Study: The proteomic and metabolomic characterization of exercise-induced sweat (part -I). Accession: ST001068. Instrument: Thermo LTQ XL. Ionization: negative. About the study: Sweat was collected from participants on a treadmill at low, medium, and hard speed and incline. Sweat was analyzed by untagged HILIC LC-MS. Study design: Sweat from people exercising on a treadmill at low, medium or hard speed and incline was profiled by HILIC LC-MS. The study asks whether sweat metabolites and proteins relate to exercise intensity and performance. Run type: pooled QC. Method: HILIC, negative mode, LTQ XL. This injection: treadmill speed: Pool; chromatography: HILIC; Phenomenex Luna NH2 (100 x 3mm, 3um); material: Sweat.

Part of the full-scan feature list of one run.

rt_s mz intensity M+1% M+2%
374 174.042 3.4e4 - -
374 121.030 3.6e4 - -
376 186.820 2.7e4 - -
378 123.062 2.2e4 - -
380 349.185 1.4e5 - -
380 129.056 4.1e4 - -
380 174.089 2.2e6 7 -
380 131.083 1.6e5 - -
380 220.095 1.4e5 - -
381 242.076 5.4e4 - -
381 186.804 2.8e4 - -
382 121.030 2.0e4 - -
382 123.062 3.4e4 - -
383 166.016 2.9e4 - -
385 175.072 3.4e4 - -
388 191.020 1.0e5 - -
388 152.060 1.6e6 - -
388 146.046 1.5e6 5 -
388 128.036 1.3e5 - -
388 134.050 1.2e5 - -
388 151.057 6.7e4 - -
389 129.056 3.5e4 - -
391 121.030 3.4e4 - -
391 123.062 3.1e4 - -
393 309.132 4.6e4 - -
393 154.063 1.2e6 - -
393 222.051 4.0e4 - -
394 318.143 3.0e4 - -
394 163.074 5.1e5 - -
394 155.066 7.7e4 - -
396 121.030 2.9e4 - -
397 132.031 1.7e6 5 -
397 137.041 1.4e6 - -
397 115.004 4.0e4 - -
397 136.039 2.6e4 - -
397 191.020 5.0e4 - -
397 123.062 2.4e4 - -
399 128.036 3.3e4 - -
399 186.800 2.9e4 - -
399 161.057 7.5e4 - -
400 155.066 2.1e4 - -
402 128.036 3.1e4 - -
403 121.030 3.2e4 - -
404 194.928 4.7e5 - -
404 196.924 3.2e4 - -
404 164.948 2.2e4 - -
405 129.056 3.4e4 - -
406 191.020 6.3e4 - -
409 186.831 2.9e4 - -
409 121.030 3.1e4 - -
409 128.960 4.9e4 - -
410 203.069 4.0e4 - -
411 118.051 4.8e4 - -
411 128.036 3.7e4 - -
411 186.811 3.2e4 - -
413 186.804 3.2e4 - -
415 135.031 4.6e4 - -
419 186.812 3.5e4 - -
420 121.030 3.1e4 - -
422 166.014 2.3e4 - -
423 121.030 3.2e4 - -
431 121.030 2.9e4 - -
432 118.052 3.2e4 - -
432 173.105 6.2e5 7 -
433 219.111 3.0e5 - -
433 229.119 3.0e5 - -
433 183.113 6.3e5 - -
433 247.031 3.0e5 - -
435 186.813 3.2e4 - -
436 121.030 3.3e4 - -
437 225.100 3.9e4 - -
438 166.015 2.1e4 - -
440 129.056 3.8e4 - -
442 241.095 3.5e4 - -
443 121.030 2.7e4 - -
444 186.806 2.9e4 - -
444 186.816 2.6e4 - -
444 128.036 2.4e4 - -
445 195.051 2.3e4 - -
446 186.811 2.8e4 - -
446 135.031 3.7e4 - -
446 283.105 8.4e4 - -
446 154.063 4.4e4 - -
447 121.030 2.0e4 - -
449 118.051 4.4e4 - -
449 137.010 2.7e4 - -
452 211.085 3.9e4 - -
454 121.030 3.0e4 - -
457 186.805 2.7e4 - -
457 135.030 3.5e4 - -
459 129.056 3.2e4 - -
459 128.036 3.3e4 - -
463 121.030 2.6e4 - -
464 186.823 2.5e4 - -
467 135.030 3.6e4 - -
469 128.036 2.2e4 - -
470 121.030 3.7e4 - -
474 109.042 2.1e4 - -
474 186.809 2.8e4 - -
474 118.051 3.4e4 - -
477 129.056 3.8e4 - -
480 186.811 3.0e4 - -
483 135.030 3.6e4 - -
484 137.010 2.9e4 - -
486 186.797 2.8e4 - -
488 121.030 3.6e4 - -
488 166.015 2.1e4 - -
490 158.979 3.1e5 - -
490 160.977 4.4e4 - -
490 118.052 2.2e4 - -
490 159.980 4.0e4 - -
492 114.989 5.0e4 - -
494 109.041 3.3e4 - -
499 186.817 2.6e4 - -
500 129.056 2.8e4 - -
502 100.961 1.9e4 - -
503 129.056 3.4e4 - -
503 109.041 2.4e4 - -
505 186.793 2.3e4 - -
512 121.030 2.4e4 - -
512 186.796 2.2e4 - -
514 118.051 1.9e4 - -
516 135.030 3.6e4 - -
518 118.051 2.5e4 - -
520 186.789 2.7e4 - -
521 186.812 2.3e4 - -
523 109.041 2.2e4 - -
527 186.808 2.4e4 - -
527 166.015 2.3e4 - -
530 186.802 2.5e4 - -
534 121.030 3.6e4 - -
536 186.816 2.8e4 - -
537 109.041 2.5e4 - -
539 134.037 2.2e4 - -
542 136.052 2.4e4 - -
543 109.041 2.3e4 - -
545 186.811 2.2e4 - -
548 107.045 2.0e4 - -
549 166.015 2.2e4 - -
552 135.031 3.7e4 - -
554 109.041 2.7e4 - -
556 109.041 2.8e4 - -
558 129.056 3.3e4 - -
558 136.052 2.8e4 - -
564 107.045 3.0e4 - -
567 136.052 2.4e4 - -
567 186.800 2.8e4 - -
568 135.031 3.1e4 - -
569 107.026 2.0e4 - -
571 136.052 2.5e4 - -
571 186.804 2.5e4 - -
575 129.056 2.8e4 - -
576 107.026 2.4e4 - -
579 118.051 2.1e4 - -
580 107.045 2.0e4 - -
582 186.801 2.3e4 - -
583 135.030 3.6e4 - -
584 129.056 3.1e4 - -
588 107.045 1.9e4 - -
589 136.052 3.0e4 - -
593 134.037 2.4e4 - -
593 135.031 2.1e4 - -
594 186.816 2.3e4 - -
595 136.052 2.6e4 - -
595 107.045 2.0e4 - -
597 166.015 2.3e4 - -
598 107.025 2.4e4 - -
598 135.031 3.9e4 - -
599 135.030 2.5e4 - -
602 186.807 2.3e4 - -
606 129.056 3.4e4 - -
606 107.045 2.4e4 - -
612 107.025 3.2e4 - -
615 166.014 2.1e4 - -
615 107.045 2.2e4 - -
617 186.806 2.8e4 - -
618 107.045 2.0e4 - -
618 135.030 2.6e4 - -
620 174.957 2.6e4 - -
622 122.037 2.5e4 - -
623 104.036 4.0e4 - -
625 114.020 2.2e4 - -
627 135.031 2.6e4 - -
630 107.026 3.8e4 - -
630 125.036 2.6e4 - -
634 114.020 2.2e4 - -
635 145.053 2.6e4 - -
635 186.805 2.3e4 - -
635 122.037 2.1e4 - -
640 129.056 2.4e4 - -
640 122.037 2.3e4 - -
640 135.030 2.1e4 - -
640 111.021 2.6e4 - -
641 186.803 2.2e4 - -
642 146.962 7.4e4 - -
642 178.949 4.6e4 - -
643 304.915 1.1e5 - -
643 176.960 3.0e4 - -
643 122.037 2.9e4 - -
643 135.031 2.4e4 - -
644 174.957 1.8e6 - -
645 134.037 3.6e4 - -
645 175.960 7.6e4 - -
645 130.967 3.8e4 - -
646 242.945 2.3e4 - -
647 128.960 2.9e4 - -
650 134.037 3.3e4 - -
650 176.960 2.5e4 - -
653 135.030 2.7e4 - -
653 122.037 2.6e4 - -
653 106.042 7.0e5 - -
655 129.056 2.0e4 - -
655 120.058 2.4e4 - -
655 104.036 2.4e4 - -
655 135.031 2.1e4 - -
655 125.036 2.0e4 - -
656 186.808 2.3e4 - -
656 145.053 2.3e4 - -
660 122.037 2.8e4 - -
660 114.020 2.4e4 - -
660 135.030 2.5e4 - -
661 129.056 2.9e4 - -
661 125.037 1.9e4 - -
662 114.020 2.8e4 - -
664 104.036 3.0e4 - -
664 122.037 2.3e4 - -
665 175.960 3.0e4 - -
666 145.053 3.2e4 - -
668 120.057 2.4e4 - -
668 111.021 2.1e4 - -
670 114.020 3.5e4 - -
670 145.052 2.4e4 - -
672 129.031 2.1e4 - -
673 114.020 2.8e4 - -
673 111.021 2.5e4 - -
673 135.031 2.2e4 - -
676 186.802 2.9e4 - -
677 104.036 2.8e4 - -
677 135.030 2.4e4 - -
680 122.037 2.6e4 - -
680 136.052 5.7e4 - -
680 107.026 4.9e4 - -
680 111.020 2.3e4 - -
681 145.053 2.4e4 - -
683 129.056 2.5e4 - -
683 186.810 2.9e4 - -
683 109.041 6.6e4 - -
683 107.045 4.1e4 - -
684 186.804 2.9e4 - -
685 122.037 2.0e4 - -
685 104.036 2.5e4 - -
686 140.987 1.9e4 - -
687 134.037 3.7e4 - -
687 120.057 3.1e4 - -
687 111.021 2.5e4 - -
687 145.052 2.4e4 - -
687 107.036 2.2e4 - -
691 135.031 2.5e4 - -
692 111.020 2.5e4 - -
693 114.020 2.9e4 - -
696 107.036 2.0e4 - -
696 104.036 2.2e4 - -
698 111.020 2.3e4 - -
700 120.057 2.4e4 - -
701 135.030 2.3e4 - -
702 111.021 2.5e4 - -
702 120.057 2.4e4 - -
703 122.037 2.8e4 - -
705 104.036 2.3e4 - -
706 135.030 2.1e4 - -
706 114.020 2.7e4 - -
710 186.821 2.0e4 - -
711 186.802 2.0e4 - -
713 104.036 2.1e4 - -
718 134.036 2.6e4 - -
718 136.052 3.3e4 - -
721 135.031 2.3e4 - -
721 134.036 2.0e4 - -
722 107.026 2.6e4 - -
723 186.810 2.2e4 - -
726 128.960 4.2e4 - -
727 115.041 2.0e4 - -
728 135.030 2.8e4 - -
730 100.961 2.1e4 - -
732 104.036 2.1e4 - -
733 136.052 2.3e4 - -
736 104.036 2.5e4 - -
737 186.801 2.0e4 - -
741 186.795 2.5e4 - -
744 135.031 3.0e4 - -
751 121.030 3.6e4 - -
751 186.795 2.0e4 - -
751 186.813 2.4e4 - -
753 135.031 2.5e4 - -
753 115.040 2.1e4 - -
754 140.987 2.2e4 - -
755 135.030 1.9e4 - -
757 115.041 2.0e4 - -
757 135.031 2.5e4 - -
761 140.987 2.4e4 - -
762 135.031 3.2e4 - -
764 186.804 2.5e4 - -
767 140.987 2.6e4 - -
767 128.960 2.5e4 - -
769 186.814 2.4e4 - -
774 128.961 2.4e4 - -
775 135.031 2.9e4 - -
775 186.815 2.5e4 - -
776 140.986 2.3e4 - -
779 128.960 2.7e4 - -
779 135.031 2.1e4 - -
781 135.030 2.9e4 - -
784 140.987 2.9e4 - -
786 135.030 2.7e4 - -
786 186.801 3.0e4 - -
789 135.030 3.2e4 - -
789 121.030 2.9e4 - -
791 186.814 2.0e4 - -
793 128.961 2.3e4 - -
793 140.987 2.7e4 - -
795 121.030 3.8e4 - -
795 186.788 2.3e4 - -
797 115.040 2.2e4 - -
799 135.030 2.8e4 - -
800 128.961 3.4e4 - -
803 166.015 2.6e4 - -
803 135.031 3.1e4 - -
805 257.071 3.0e4 - -
806 249.037 2.2e4 - -
808 140.987 3.2e4 - -
810 121.030 3.1e4 - -
810 186.790 2.4e4 - -
811 135.031 2.9e4 - -
818 140.986 2.3e4 - -
818 257.070 3.3e4 - -
819 128.960 2.3e4 - -
821 135.030 2.9e4 - -
823 166.016 2.8e4 - -
823 115.041 2.1e4 - -
823 128.960 3.5e4 - -
825 121.030 3.3e4 - -
826 257.071 2.9e4 - -
832 186.804 2.6e4 - -
834 128.960 2.6e4 - -
836 135.030 3.1e4 - -
840 186.828 2.2e4 - -
842 257.070 4.0e4 - -
846 257.070 3.5e4 - -
846 166.015 2.3e4 - -
847 186.822 3.0e4 - -
847 137.010 2.5e4 - -
851 128.960 2.7e4 - -
853 135.030 3.7e4 - -
854 128.960 2.7e4 - -
857 135.031 3.3e4 - -
858 166.016 2.6e4 - -
858 121.030 3.1e4 - -
858 100.961 7.1e4 - -
858 257.070 4.2e4 - -
861 186.806 3.0e4 - -
861 257.071 4.3e4 - -
862 128.960 2.5e4 - -
864 186.793 2.6e4 - -
868 135.031 3.4e4 - -
869 247.041 2.1e4 - -
871 193.054 2.1e4 - -
874 166.015 2.7e4 - -
874 135.031 3.4e4 - -
875 247.042 3.1e4 - -
876 128.960 2.3e4 - -
876 186.818 2.8e4 - -
876 257.070 5.1e4 - -
877 121.030 3.2e4 - -
879 166.015 3.3e4 - -
879 135.030 3.7e4 - -
879 128.960 2.3e4 - -
879 193.054 2.5e4 - -
880 247.041 2.3e4 - -
884 128.960 2.7e4 - -
886 121.030 3.4e4 - -
889 257.070 4.8e4 - -
889 193.054 2.8e4 - -
891 106.042 1.4e5 - -
891 128.960 2.8e4 - -
891 144.992 2.0e4 - -
891 166.014 3.2e4 - -
892 193.054 2.4e4 - -
893 135.031 2.4e4 - -
893 121.030 3.5e4 - -
894 186.806 2.6e4 - -
894 128.960 3.2e4 - -
896 186.810 2.9e4 - -
899 186.818 3.0e4 - -
899 121.030 2.9e4 - -
899 128.960 2.6e4 - -
901 186.810 3.0e4 - -
902 166.015 3.4e4 - -
903 128.960 4.0e4 - -
903 121.030 2.2e4 - -
906 129.056 6.3e4 - -
